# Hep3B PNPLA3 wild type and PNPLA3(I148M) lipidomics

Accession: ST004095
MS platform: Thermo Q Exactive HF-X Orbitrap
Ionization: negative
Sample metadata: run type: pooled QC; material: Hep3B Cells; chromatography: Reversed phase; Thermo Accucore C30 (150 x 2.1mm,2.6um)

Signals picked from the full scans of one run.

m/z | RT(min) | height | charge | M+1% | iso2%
778.639 | 16.88 | 7.0e4 | - | - | -
764.606 | 16.88 | 4.9e4 | - | - | -
728.642 | 16.88 | 4.5e4 | - | - | -
385.939 | 16.88 | 4.4e4 | - | - | -
716.617 | 16.88 | 4.4e4 | - | - | -
1083.764 | 16.89 | 2.2e5 | 1 | 59 | 27
1097.859 | 16.89 | 4.0e4 | - | - | -
1057.748 | 16.91 | 9.9e4 | 1 | 83 | -
824.619 | 16.91 | 7.2e4 | - | - | -
748.608 | 16.92 | 3.3e5 | 1 | 55 | 15
894.620 | 16.92 | 1.8e5 | 1 | 50 | -
681.623 | 16.92 | 1.7e5 | 1 | 25 | -
1194.809 | 16.92 | 1.6e5 | 1 | 71 | 31
962.608 | 16.92 | 7.4e4 | 1 | 51 | -
796.630 | 16.92 | 6.7e4 | - | - | -
697.612 | 16.92 | 5.0e4 | - | - | -
723.626 | 16.92 | 4.5e4 | - | - | -
762.600 | 16.94 | 2.4e5 | - | - | -
680.620 | 16.94 | 2.3e5 | - | - | -
706.636 | 16.94 | 2.1e5 | 1 | 46 | 10
774.623 | 16.94 | 1.7e5 | 1 | 60 | -
248.945 | 16.94 | 5.0e4 | - | - | -
737.604 | 16.96 | 4.1e4 | - | - | -
939.680 | 16.96 | 4.0e4 | - | - | -
348.954 | 16.97 | 5.7e4 | - | - | -
743.634 | 16.97 | 4.3e4 | - | - | -
942.621 | 16.99 | 6.4e4 | - | - | -
224.880 | 17.00 | 5.7e4 | - | - | -
873.678 | 17.02 | 2.8e5 | 1 | 50 | -
848.656 | 17.02 | 2.0e5 | 1 | 36 | -
992.664 | 17.02 | 1.6e5 | 1 | 63 | -
1096.857 | 17.02 | 1.2e5 | - | - | -
970.668 | 17.02 | 6.8e4 | - | - | -
588.898 | 17.02 | 5.5e4 | - | - | -
1687.387 | 17.02 | 5.4e4 | - | - | -
1689.387 | 17.02 | 5.3e4 | - | - | -
757.646 | 17.02 | 5.3e4 | - | - | -
747.615 | 17.03 | 2.0e5 | - | - | -
610.562 | 17.03 | 5.4e4 | - | - | -
1060.649 | 17.03 | 5.4e4 | 1 | 74 | -
766.539 | 17.03 | 4.0e4 | - | - | -
766.618 | 17.05 | 2.5e5 | 1 | 42 | -
1411.905 | 17.05 | 1.8e5 | 1 | 93 | 38
778.610 | 17.05 | 9.2e4 | 1 | 62 | -
771.639 | 17.05 | 8.9e4 | 1 | 53 | 44
774.601 | 17.05 | 7.8e4 | 1 | 33 | -
920.676 | 17.05 | 6.8e4 | 1 | 56 | -
203.941 | 17.05 | 5.1e4 | - | - | -
286.027 | 17.05 | 4.0e4 | - | - | -
698.631 | 17.06 | 1.3e5 | 1 | 51 | -
214.415 | 17.06 | 1.1e5 | - | - | -
344.979 | 17.06 | 9.2e4 | - | - | -
312.172 | 17.06 | 6.4e4 | - | - | -
778.653 | 17.06 | 6.3e4 | - | - | -
875.684 | 17.06 | 6.3e4 | - | - | -
692.289 | 17.06 | 6.2e4 | - | - | -
1021.682 | 17.06 | 5.4e4 | 1 | 55 | -
894.661 | 17.06 | 4.8e4 | - | - | -
839.620 | 17.06 | 4.2e4 | - | - | -
747.570 | 17.06 | 4.1e4 | - | - | -
300.975 | 17.08 | 6.0e4 | - | - | -
744.597 | 17.08 | 5.6e4 | - | - | -
249.030 | 17.08 | 4.9e4 | - | - | -
372.901 | 17.08 | 4.6e4 | - | - | -
678.548 | 17.08 | 4.3e4 | - | - | -
868.605 | 17.09 | 1.7e5 | 1 | 41 | 27
953.694 | 17.09 | 1.3e5 | 1 | 61 | -
983.732 | 17.09 | 5.7e4 | 1 | 76 | -
812.585 | 17.09 | 4.7e4 | - | - | -
334.997 | 17.09 | 4.0e4 | - | - | -
847.688 | 17.11 | 1.4e5 | 1 | 26 | -
1224.819 | 17.11 | 8.4e4 | 1 | 68 | 36
736.585 | 17.11 | 7.6e4 | - | - | -
936.593 | 17.11 | 6.0e4 | 1 | 58 | -
843.593 | 17.12 | 1.1e5 | - | - | -
368.961 | 17.12 | 7.9e4 | - | - | -
825.687 | 17.12 | 4.7e4 | - | - | -
520.910 | 17.14 | 1.3e5 | - | - | -
781.609 | 17.14 | 1.1e5 | - | - | -
274.977 | 17.14 | 4.2e4 | - | - | -
1009.748 | 17.15 | 1.8e5 | 1 | 69 | 27
770.609 | 17.15 | 4.1e4 | - | - | -
720.590 | 17.17 | 4.8e4 | - | - | -
668.620 | 17.18 | 2.5e5 | 1 | 46 | -
696.607 | 17.18 | 9.9e4 | 1 | 55 | 43
723.626 | 17.18 | 7.1e4 | 1 | 61 | -
690.641 | 17.18 | 4.2e4 | - | - | -
736.611 | 17.20 | 2.2e5 | 1 | 51 | 19
872.639 | 17.21 | 2.1e5 | 1 | 57 | -
888.671 | 17.23 | 3.0e5 | 1 | 57 | -
986.607 | 17.23 | 5.4e4 | 1 | 49 | -
567.536 | 17.23 | 5.0e4 | - | - | -
694.634 | 17.24 | 1.8e5 | 1 | 42 | -
918.619 | 17.24 | 1.7e5 | 1 | 62 | 19
242.994 | 17.24 | 4.5e4 | - | - | -
1035.763 | 17.26 | 5.7e4 | 1 | 90 | -
1075.884 | 17.26 | 4.4e4 | - | - | -
914.686 | 17.27 | 3.6e5 | 1 | 68 | 20
876.645 | 17.27 | 2.4e5 | 1 | 51 | 18
1199.627 | 17.27 | 5.8e4 | - | - | -
